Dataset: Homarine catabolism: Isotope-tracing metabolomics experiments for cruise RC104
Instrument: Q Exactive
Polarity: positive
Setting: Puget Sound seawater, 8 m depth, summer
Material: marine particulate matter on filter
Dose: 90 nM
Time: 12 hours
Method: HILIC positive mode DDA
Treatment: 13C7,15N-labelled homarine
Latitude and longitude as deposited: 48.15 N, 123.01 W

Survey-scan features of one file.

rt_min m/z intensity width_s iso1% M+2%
10.62 556.0544 7.2e4 31 50 20
10.64 338.0502 4.3e5 38 - -
10.64 272.1340 4.3e5 19 9 -
10.64 195.0766 2.3e5 14 - -
10.64 300.1653 1.2e5 19 14 -
10.64 255.1074 1.2e5 19 13 -
10.64 196.0069 8.0e4 71 - -
10.66 336.0531 2.1e5 37 - -
10.66 446.0538 1.5e5 30 - -
10.66 285.0470 9.2e4 48 - -
10.81 90.0555 2.4e5 19 5 -
10.81 329.1343 2.0e5 24 - -
10.85 289.1394 9.9e4 16 13 -
10.88 176.1282 1.6e6 18 8 1
10.88 209.9873 1.4e5 62 - -
10.91 190.1075 1.9e5 26 9 -
10.93 164.0918 2.1e5 20 - -
10.96 247.0578 8.0e5 23 7 -
10.96 156.0326 2.5e5 41 - -
10.96 98.9846 1.4e5 23 - -
10.96 147.0765 7.1e4 24 - -
10.98 159.0765 3.0e6 16 6 1
10.98 162.0761 3.2e5 24 10 -
10.98 248.1241 1.7e5 25 11 -
10.98 192.1231 1.3e5 17 - -
10.98 194.0098 1.0e5 63 - -
10.98 174.0874 1.0e5 18 - -
10.98 211.9844 9.1e4 55 - -
10.98 115.9577 8.9e4 54 - -
11.00 169.0933 1.2e6 24 - -
11.00 168.0900 3.1e5 23 - -
11.00 347.1448 3.0e5 23 13 -
11.00 176.0918 2.0e5 24 11 -
11.00 168.0963 1.9e5 23 - -
11.00 167.0929 1.6e5 24 - -
11.00 104.0743 1.3e5 23 - -
11.00 112.0954 1.2e5 47 - -
11.05 198.0107 6.0e5 53 - -
11.05 85.0766 5.5e5 54 - -
11.05 200.0077 1.9e5 56 9 7
11.07 111.0920 1.8e6 51 - -
11.07 156.9841 4.5e5 62 5 -
11.10 252.1441 9.9e6 18 11 1
11.10 181.1085 3.0e5 23 - -
11.14 158.9811 1.3e5 63 - -
11.14 275.1350 1.3e5 24 - -
11.14 168.9607 9.0e4 67 - -
11.14 184.0303 7.1e4 51 - -
11.16 161.0922 1.3e5 19 - -
11.23 120.0658 2.0e5 23 4 -
11.25 182.0330 1.7e5 60 - -
11.28 179.0737 4.5e6 17 7 5
11.28 117.0549 3.4e5 15 5 -
11.28 193.0531 2.3e5 24 8 -
11.32 245.1133 3.4e6 17 11 1
11.39 90.0919 4.9e5 28 4 -
11.44 258.1102 3.2e6 17 9 1
11.44 132.0769 1.3e6 15 4 -
11.44 280.0921 7.9e4 14 11 -
11.44 203.0527 7.7e4 15 - -
11.46 90.0555 7.9e5 17 3 -
11.50 159.0765 1.0e6 16 5 -
11.50 104.1074 3.0e5 28 6 -
11.50 144.9822 1.8e5 320 4 -
11.50 165.0678 1.3e5 198 - -
11.53 164.0669 1.1e6 200 6 13
11.53 148.0427 1.4e5 16 6 4
11.53 89.1079 1.2e5 190 - -
11.55 303.1187 7.2e4 18 15 -
11.57 209.0480 1.1e6 21 7 4
11.57 126.0221 8.1e5 21 2 4
11.57 143.0485 8.1e4 63 - -
11.57 246.0221 7.0e4 20 - -
11.62 130.0472 1.3e5 20 - -
11.72 118.0865 6.3e5 6 - -
11.72 135.0475 2.8e5 6 - -
11.72 138.0550 7.3e4 6 - -
11.76 120.0657 3.5e5 18 6 -
11.79 333.1291 2.0e6 18 14 2
11.84 147.0764 2.9e6 20 5 1
11.84 130.0500 1.9e6 20 5 1
11.84 84.0450 3.6e5 17 5 -
11.86 153.0902 1.0e5 23 - -
11.88 123.0405 1.7e6 198 - -
11.91 122.0065 1.2e5 62 - -
11.98 124.0413 2.2e5 197 - -
11.98 162.9291 7.7e4 44 - -
12.05 133.0609 9.9e4 23 - -
12.07 90.0555 2.1e5 16 4 -
12.09 195.9745 8.7e4 50 13 14
12.09 304.9369 8.1e4 44 - -
12.14 118.0865 8.3e5 6 - -
12.14 135.0475 7.0e5 6 - -
12.14 138.0550 1.7e5 6 - -
12.14 132.1020 1.5e5 6 - -
12.14 252.1441 8.2e4 6 - -
12.14 129.0659 7.6e4 6 - -
12.17 140.0212 1.3e5 198 - -
12.17 86.0606 7.8e4 27 - -
12.19 128.9537 9.1e4 49 - -
12.22 125.0381 2.4e5 198 - -
12.34 106.0503 1.0e5 20 - -
12.36 216.0632 2.3e5 18 7 -
12.36 152.0738 1.2e5 6 - -
12.36 76.0400 1.0e5 18 - -
12.38 148.0604 4.9e6 21 7 2
12.38 135.0667 1.4e5 20 - -
12.38 152.0676 1.3e5 20 - -
12.38 365.1055 9.2e4 26 - -
12.38 131.0470 9.1e4 21 13 14
12.41 130.0500 9.9e5 20 7 2
12.41 154.0742 9.1e5 20 - -
12.41 153.0772 7.1e5 20 - -
12.41 84.0450 5.9e5 20 7 5
12.41 149.0575 4.3e5 20 14 12
12.41 102.0554 2.0e5 20 7 3
12.41 89.0554 1.8e5 18 - -
12.41 136.0638 1.8e5 18 - -
12.41 151.0705 1.7e5 20 - -
12.41 227.0339 1.6e5 23 - -
12.41 153.0710 1.5e5 18 - -
12.41 88.0584 1.2e5 20 - -
12.41 527.1585 8.5e4 20 22 -
12.43 249.0159 7.3e4 26 - -
12.45 166.0645 1.4e5 148 - -
12.52 522.2032 7.3e4 37 24 -
12.55 336.0958 9.0e4 20 11 -
12.57 184.0734 1.9e6 27 5 1
12.57 162.0761 1.1e5 20 8 -
12.57 159.0765 7.2e4 16 - -
12.59 176.1031 1.2e5 16 7 -
12.76 134.0449 1.5e5 26 - -
12.79 360.1500 8.8e4 30 16 -
12.98 434.1869 1.0e5 17 21 -
13.19 116.0022 1.2e5 197 - -
13.21 141.0509 4.3e5 201 5 1
13.33 303.1775 3.1e5 18 12 -
13.33 275.1714 1.7e5 17 12 -
13.50 261.1558 2.6e5 18 12 -
13.78 195.9745 9.8e4 106 - -
13.83 212.9860 1.1e5 106 6 -
13.85 180.0445 3.5e5 200 - -
13.87 139.0179 2.8e6 200 - -
14.11 197.0085 2.3e5 113 4 -
14.14 137.9839 2.1e5 112 - -
14.14 339.2642 9.0e4 201 - -
14.14 203.9557 7.3e4 96 - -
14.23 202.9216 7.7e4 100 - -
14.25 162.9291 1.2e5 103 - -
14.25 120.9725 7.0e4 106 - -
14.30 171.9594 1.4e5 112 - -
14.30 166.0462 1.3e5 187 - -
14.30 128.9537 1.3e5 100 - -
14.30 96.9578 9.4e4 110 - -
14.32 304.9369 1.2e5 105 - -
14.34 155.9819 1.1e5 119 - -
14.37 130.9330 7.3e4 112 - -
14.46 240.9565 9.4e4 7 - -
14.48 259.1475 1.9e5 201 - -
14.48 142.9386 7.1e4 7 - -
14.67 94.0456 1.8e5 504 - -
14.71 260.0012 7.1e5 34 6 1
14.71 244.0237 3.2e5 35 12 13
14.71 333.9684 2.1e5 24 5 12
14.71 391.9582 1.4e5 21 12 26
14.71 596.8972 1.4e5 21 7 26
14.71 407.9358 1.1e5 20 - -
14.71 122.5473 1.0e5 244 - -
14.71 575.9769 7.8e4 13 - -
14.71 317.9909 7.7e4 24 15 19
14.74 133.0278 8.9e6 17 0 5
14.74 248.0216 5.2e6 17 0 9
14.74 363.0154 1.4e6 15 0 14
14.74 593.0033 1.1e6 15 6 20
14.74 230.9951 1.0e6 15 - -
14.74 478.0094 9.4e5 15 5 16
14.74 707.9973 6.4e5 13 12 25
14.74 292.9419 4.2e5 26 2 9
14.74 366.9093 3.2e5 23 - -
14.74 481.9033 2.3e5 21 6 19
14.74 822.9913 2.3e5 15 26 30
14.74 465.9258 1.7e5 20 16 30
14.74 276.9644 1.5e5 26 14 15
14.74 102.0343 1.2e5 242 - -
14.74 60.0645 1.2e5 34 - -
14.74 232.9909 9.1e4 15 - -
14.74 221.0077 7.9e4 35 - -
14.76 202.9971 2.0e5 34 14 13
14.76 252.9770 1.3e5 27 - -
14.76 711.8912 9.2e4 20 - -
14.79 122.0966 4.2e5 8 - -
14.79 111.0394 1.0e5 32 - -
14.80 218.9747 4.0e5 35 5 6
14.82 236.9852 1.2e5 35 7 -
14.94 102.0343 1.1e5 433 - -
14.96 122.0966 3.8e5 15 - -
15.12 215.0809 9.7e4 15 - -
15.14 122.0966 3.5e5 419 - -
15.14 189.0904 8.0e4 14 - -
15.14 194.0846 7.7e4 522 - -
15.17 62.0608 1.0e5 212 - -
15.24 142.9386 8.2e4 58 - -
15.29 240.9566 1.1e5 68 - -
15.45 224.9791 7.8e4 55 - -
16.53 124.0413 1.5e5 114 - -
16.74 116.0709 7.6e4 28 - -
16.79 133.0973 1.3e5 28 - -
17.40 195.9744 8.4e4 476 - -
17.49 197.0085 1.6e5 487 12 -
17.52 212.9860 8.6e4 296 - -
17.72 304.9369 1.1e5 473 - -
17.82 95.0496 8.7e4 238 - -
17.89 203.9557 7.6e4 157 - -
18.10 339.2641 1.2e5 466 - -
18.62 147.1128 9.3e4 34 8 -
18.76 203.9557 8.2e4 267 - -
19.50 175.1190 7.0e5 38 - -
19.87 75.1005 8.1e4 605 - -
20.48 73.0848 7.4e4 655 - -
21.01 95.0496 1.3e5 137 - -
22.16 115.1233 3.9e5 1020 - -
22.97 143.0396 4.6e5 325 4 -
23.11 97.9918 1.8e6 527 - -
23.11 123.0405 1.6e6 527 12 -
23.11 141.0509 5.5e5 524 - -
23.11 171.9594 1.4e5 486 - -
23.11 155.9818 1.3e5 57 10 -
23.11 130.9329 1.2e5 61 - -
23.13 152.0473 1.3e5 569 - -
23.15 128.9536 1.7e6 9 1 -
23.15 62.9825 4.1e5 7 - -
23.15 164.9205 2.0e5 8 - -
23.15 142.9386 1.5e5 7 - -
23.15 168.9460 1.4e5 8 - -
23.15 118.0865 9.2e4 18 - -
23.15 64.0165 8.4e4 14 - -
23.25 125.0380 2.2e5 526 5 -
23.25 157.0285 1.2e5 543 - -
23.29 74.0971 3.1e6 288 4 -
23.34 82.0144 8.0e4 50 - -
23.36 119.0398 2.2e5 204 - -
23.36 120.0238 1.5e5 71 - -
23.40 116.0021 2.6e5 81 - -
23.43 182.0237 1.6e5 537 - -
23.50 236.8970 7.6e4 125 - -
23.50 220.9195 7.1e4 78 - -
23.52 100.0248 2.1e5 62 - -
23.52 143.0485 7.2e4 521 - -
23.62 140.9971 8.6e4 67 - -
23.66 124.0416 1.4e5 9 - -
23.79 96.9577 3.0e5 41 - -
23.83 259.1474 6.9e5 170 14 -
23.83 137.9838 3.8e5 69 - -
23.83 122.0065 1.9e5 69 - -
23.90 203.9556 2.2e5 33 - -
23.90 139.1229 1.0e5 90 - -
23.92 120.9724 2.7e5 32 - -
23.92 140.9714 2.0e5 27 - -
23.95 136.9497 2.6e5 36 - -
23.95 180.9639 1.4e5 26 - -
23.95 129.3324 1.3e5 10 - -
23.95 128.9261 8.3e4 7 - -
23.97 162.9290 6.7e5 38 - -
23.99 252.9157 9.1e4 42 - -
24.01 102.0342 2.1e5 76 - -
24.01 61.0485 9.0e4 21 - -
24.03 90.5263 8.7e4 20 - -
24.07 352.8754 9.0e4 42 - -
24.07 215.0866 8.8e4 42 - -
24.07 242.9140 8.3e4 40 - -
24.10 484.8953 1.2e5 30 - -
24.10 128.9366 8.8e4 11 - -
24.11 128.9264 1.4e5 10 - -
24.13 414.8498 1.2e5 55 - -
24.15 128.9804 1.4e5 17 - -
24.15 99.5315 1.0e5 5 - -
24.16 833.7849 7.7e4 7 - -
24.20 128.9268 1.6e5 5 - -
24.20 334.8649 1.2e5 19 - -
24.20 216.0961 1.1e5 64 - -
24.24 591.8584 1.3e5 5 - -
24.24 216.0937 8.0e4 30 - -
24.24 895.7852 7.7e4 11 - -
24.26 128.5762 2.3e5 12 - -
24.26 129.3325 2.2e5 12 - -
24.26 128.8771 1.0e5 8 - -
24.27 464.8443 9.4e4 53 - -
24.30 100.1125 8.8e4 14 - -
24.31 82.0269 2.9e5 18 - -
24.31 509.8501 8.8e4 34 - -
24.32 728.8218 9.1e4 5 - -
24.32 477.8467 8.3e4 10 - -
24.34 128.9262 2.1e5 23 - -
24.34 163.1328 2.1e5 156 - -
24.34 128.9795 1.1e5 6 - -
24.34 440.8293 9.8e4 50 - -
24.34 398.8723 9.3e4 29 - -
24.35 602.8488 9.1e4 9 - -
24.35 480.8219 7.2e4 25 - -
24.37 644.8410 1.5e5 4 - -
24.37 823.7961 1.1e5 8 - -
24.37 128.9349 8.6e4 27 - -
24.38 128.9749 8.7e4 27 - -
24.38 656.8023 8.5e4 10 - -
24.38 546.7934 8.0e4 23 - -
24.40 128.5762 3.3e5 9 - -
24.40 885.2953 1.5e5 19 - -
24.40 215.0891 1.1e5 67 - -
24.41 129.3325 3.2e5 7 - -
24.41 128.9806 2.0e5 20 - -
24.41 112.0953 9.5e4 65 - -
24.41 64.9867 7.5e4 53 - -
24.43 487.8680 2.0e5 38 - -
24.43 466.8871 1.6e5 30 - -
24.43 686.3312 1.3e5 33 - -
24.43 426.8684 8.9e4 33 - -
24.44 717.8327 3.5e5 36 - -
24.44 382.9045 2.7e5 45 - -
24.44 696.8519 2.0e5 39 - -
24.44 839.7947 8.6e4 8 - -
24.46 275.9394 2.0e5 44 - -
24.46 603.8201 1.6e5 4 - -
24.46 487.8422 1.0e5 10 - -
24.46 90.0918 7.7e4 29 - -
24.47 85.0766 9.6e5 17 - -
24.47 103.0869 3.2e5 14 - -
24.47 298.9222 2.3e5 47 - -
24.47 802.8160 1.0e5 25 - -
24.47 209.9725 1.0e5 27 - -
24.47 770.8139 9.8e4 31 - -
24.48 570.8470 1.8e6 40 9 5
24.48 782.7754 2.7e5 30 - -
24.48 447.8494 2.3e5 33 - -
24.48 644.3401 1.5e5 18 - -
24.48 129.0897 1.0e5 27 - -
24.49 234.9176 3.7e7 53 - -
24.49 508.8467 9.9e5 40 - -
24.49 527.8867 7.0e5 45 - -
24.49 420.8668 3.1e5 38 - -
24.49 568.8743 2.9e5 36 - -
24.49 612.8697 2.1e5 42 - -
24.49 538.3755 2.0e5 10 - -
24.49 698.7671 1.7e5 20 - -
24.49 718.8339 1.5e5 35 - -
24.49 742.7570 1.2e5 32 - -
24.49 813.7755 1.0e5 15 - -
24.49 686.8319 8.7e4 22 - -
24.49 593.8320 7.7e4 25 - -
24.51 621.8564 2.2e6 38 - -
24.51 129.9568 2.2e6 57 - -
24.51 358.8925 5.0e5 41 - -
24.51 169.9492 3.5e5 48 - -
24.51 277.0979 2.7e5 39 - -
24.51 591.3578 2.2e5 24 - -
24.51 634.8515 1.8e5 29 - -
24.51 398.8849 1.3e5 6 - -
24.51 826.7391 1.2e5 28 - -
24.51 448.8506 1.1e5 46 - -
24.51 317.9159 9.9e4 20 - -
24.51 560.8578 8.7e4 19 - -
24.51 677.8140 8.4e4 9 - -
24.52 275.9135 5.8e5 48 - -
24.52 506.8741 3.2e5 35 - -
24.52 759.3224 3.1e5 27 - -
24.52 517.8651 2.9e5 33 - -
24.52 128.8762 2.8e5 8 - -
24.52 403.8856 2.4e5 45 - -
24.52 129.0303 2.3e5 12 - -
24.52 541.8193 1.9e5 10 - -
24.52 770.3130 1.5e5 5 - -
24.52 404.8864 1.3e5 32 - -
24.52 771.7836 1.0e5 10 - -
24.52 808.7957 7.8e4 8 - -
24.54 601.8473 6.7e5 34 - -
24.54 622.3580 3.9e5 39 - -
24.54 779.8333 2.7e5 40 - -
24.54 170.9502 2.6e5 38 - -
24.54 633.3490 2.6e5 33 - -
24.54 128.9804 2.0e5 11 - -
24.54 550.8377 2.0e5 14 - -
24.54 360.8778 1.6e5 13 - -
24.54 128.8169 1.3e5 17 - -
24.54 823.2946 9.0e4 13 - -
24.55 168.9459 2.7e7 56 - -
24.55 632.8473 3.9e6 41 - -
24.55 579.8653 1.5e6 37 11 -
24.55 236.0714 1.3e6 42 13 -
24.55 674.8386 1.3e6 37 16 -
24.55 537.8741 8.1e5 32 - -
24.55 530.8285 7.9e5 38 - -
24.55 727.8207 6.3e5 30 - -
24.55 236.9218 5.3e5 51 - -
24.55 580.3670 3.2e5 21 53 -
24.55 497.8555 2.6e5 6 - -
24.55 320.9041 2.1e5 34 - -
24.55 665.8202 2.0e5 28 - -
24.55 652.8566 1.8e5 30 - -
24.55 645.8111 1.2e5 16 - -
24.55 605.7923 1.2e5 12 - -
24.55 583.8103 1.1e5 24 - -
